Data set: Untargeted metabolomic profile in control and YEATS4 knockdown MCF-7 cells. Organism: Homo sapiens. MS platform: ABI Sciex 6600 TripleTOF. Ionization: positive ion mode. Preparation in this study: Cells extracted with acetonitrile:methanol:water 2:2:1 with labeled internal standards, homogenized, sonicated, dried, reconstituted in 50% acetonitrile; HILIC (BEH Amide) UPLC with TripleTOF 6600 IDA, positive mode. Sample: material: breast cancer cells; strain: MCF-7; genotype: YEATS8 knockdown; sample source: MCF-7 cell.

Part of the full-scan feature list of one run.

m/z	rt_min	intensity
512.743	5.04	5.4e3
289.970	5.04	4.7e3
225.977	5.04	4.6e3
630.817	5.04	3.3e3
864.364	5.04	2.7e3
208.020	5.04	2.3e3
912.601	5.04	2.1e3
872.661	5.04	2.1e3
750.631	5.04	1.8e3
1066.649	5.04	1.7e3
1070.600	5.04	1.7e3
345.939	5.04	1.6e3
890.651	5.04	1.6e3
640.733	5.04	1.6e3
974.608	5.04	1.5e3
242.007	5.04	1.5e3
1010.576	5.04	1.5e3
528.868	5.05	1.3e4
510.761	5.05	8.5e3
180.877	5.05	8.1e3
666.786	5.05	7.7e3
626.850	5.05	7.6e3
194.912	5.05	7.5e3
608.742	5.05	7.2e3
486.856	5.05	6.7e3
179.988	5.05	6.0e3
808.674	5.05	5.8e3
672.729	5.05	5.7e3
584.838	5.05	5.6e3
810.657	5.05	5.5e3
291.985	5.05	5.1e3
389.967	5.05	4.9e3
806.687	5.05	4.6e3
766.749	5.05	4.5e3
710.686	5.05	4.5e3
706.722	5.05	4.3e3
387.950	5.05	4.1e3
624.774	5.05	3.5e3
586.834	5.05	3.3e3
764.770	5.05	3.2e3
908.635	5.05	3.1e3
336.903	5.05	2.8e3
630.809	5.05	2.8e3
238.922	5.05	2.7e3
968.661	5.05	2.7e3
550.698	5.05	2.4e3
611.726	5.05	2.3e3
804.704	5.05	2.2e3
970.643	5.05	2.1e3
870.675	5.05	2.0e3
632.788	5.05	2.0e3
691.715	5.05	2.0e3
904.671	5.05	2.0e3
740.702	5.05	2.0e3
661.702	5.05	1.9e3
1006.613	5.05	1.9e3
1064.661	5.05	1.9e3
1008.598	5.05	1.9e3
388.876	5.05	1.9e3
642.722	5.05	1.8e3
660.710	5.05	1.8e3
742.682	5.05	1.7e3
709.700	5.05	1.7e3
316.931	5.05	1.7e3
760.677	5.05	1.6e3
791.678	5.05	1.6e3
741.696	5.05	1.6e3
391.964	5.05	1.6e3
690.727	5.05	1.5e3
759.680	5.05	1.5e3
591.751	5.05	1.5e3
739.710	5.05	1.5e3
292.892	5.06	1.5e4
412.780	5.06	1.5e4
428.812	5.06	1.3e4
392.921	5.06	9.9e3
668.767	5.06	7.9e3
526.794	5.06	6.7e3
96.930	5.06	5.6e3
768.732	5.06	5.1e3
674.706	5.06	4.5e3
612.707	5.06	4.4e3
812.637	5.06	3.9e3
488.855	5.06	3.3e3
906.658	5.06	3.2e3
966.680	5.06	2.8e3
566.728	5.06	2.8e3
910.618	5.06	2.7e3
218.950	5.06	2.4e3
868.695	5.06	2.1e3
613.701	5.06	2.0e3
722.755	5.06	1.9e3
809.667	5.06	1.9e3
1004.635	5.06	1.9e3
748.645	5.06	1.9e3
592.742	5.06	1.6e3
680.681	5.06	1.6e3
641.730	5.06	1.5e3
490.901	5.06	1.5e3
731.256	5.07	6.4e3
278.962	5.07	2.3e3
650.671	5.07	2.1e3
318.795	5.07	1.9e3
874.627	5.07	1.7e3
844.629	5.07	1.6e3
972.621	5.07	1.5e3
414.760	5.09	1.1e4
376.802	5.09	1.0e4
276.841	5.09	8.8e3
514.720	5.09	8.0e3
476.764	5.09	6.3e3
370.768	5.09	5.1e3
416.757	5.09	4.8e3
452.717	5.09	4.6e3
378.801	5.09	4.4e3
614.687	5.09	3.8e3
478.761	5.09	3.3e3
814.617	5.09	2.9e3
278.839	5.09	2.8e3
646.681	5.09	2.5e3
696.663	5.09	2.4e3
454.716	5.09	2.3e3
914.582	5.09	2.1e3
716.641	5.09	2.0e3
878.612	5.09	1.9e3
86.910	5.09	1.8e3
752.613	5.09	1.7e3
580.718	5.09	1.6e3
317.127	5.09	1.6e3
546.723	5.09	1.6e3
222.830	5.09	1.5e3
576.725	5.10	1.0e4
676.690	5.10	6.8e3
776.649	5.10	4.5e3
84.913	5.10	4.0e3
816.598	5.10	2.1e3
596.701	5.10	2.1e3
638.727	5.10	1.8e3
745.650	5.10	1.7e3
1059.379	5.11	3.5e3
252.927	5.11	1.6e3
298.824	5.12	1.7e3
218.147	5.13	9.4e3
192.108	5.13	1.8e3
204.130	5.14	5.9e3
188.080	5.14	4.1e3
309.150	5.14	3.3e3
713.268	5.16	1.0e4
168.082	5.16	5.5e3
798.321	5.16	3.8e3
228.105	5.16	3.2e3
95.062	5.16	2.5e3
732.244	5.16	2.3e3
694.289	5.16	2.1e3
555.093	5.17	2.7e3
554.292	5.17	2.2e3
285.130	5.17	1.6e3
258.118	5.18	3.2e3
296.076	5.18	2.5e3
166.091	5.18	2.2e3
1116.407	5.18	1.6e3
217.126	5.20	1.2e4
102.094	5.20	5.4e3
840.483	5.20	2.4e3
577.682	5.20	2.2e3
248.157	5.20	2.2e3
121.108	5.21	1.5e3
182.087	5.22	6.8e3
144.106	5.22	6.8e3
841.302	5.22	3.6e3
449.235	5.22	2.7e3
607.214	5.22	2.6e3
531.298	5.22	2.5e3
569.256	5.22	2.2e3
340.235	5.22	1.6e3
203.146	5.23	4.6e3
320.176	5.23	2.3e3
152.075	5.25	3.4e3
288.213	5.25	2.4e3
71.953	5.26	2.6e3
207.104	5.26	1.9e3
566.217	5.27	2.0e3
455.218	5.29	3.9e3
748.787	5.30	1.2e4
456.336	5.30	6.2e3
165.059	5.30	5.5e3
205.093	5.30	4.6e3
133.035	5.30	3.2e3
130.090	5.30	2.1e3
577.684	5.30	2.0e3
767.765	5.30	1.6e3
84.083	5.30	1.6e3
237.204	5.30	1.5e3
118.090	5.31	1.5e4
729.808	5.31	1.2e4
136.066	5.31	8.1e3
148.047	5.31	6.7e3
140.006	5.31	4.4e3
305.136	5.31	4.2e3
150.063	5.31	4.0e3
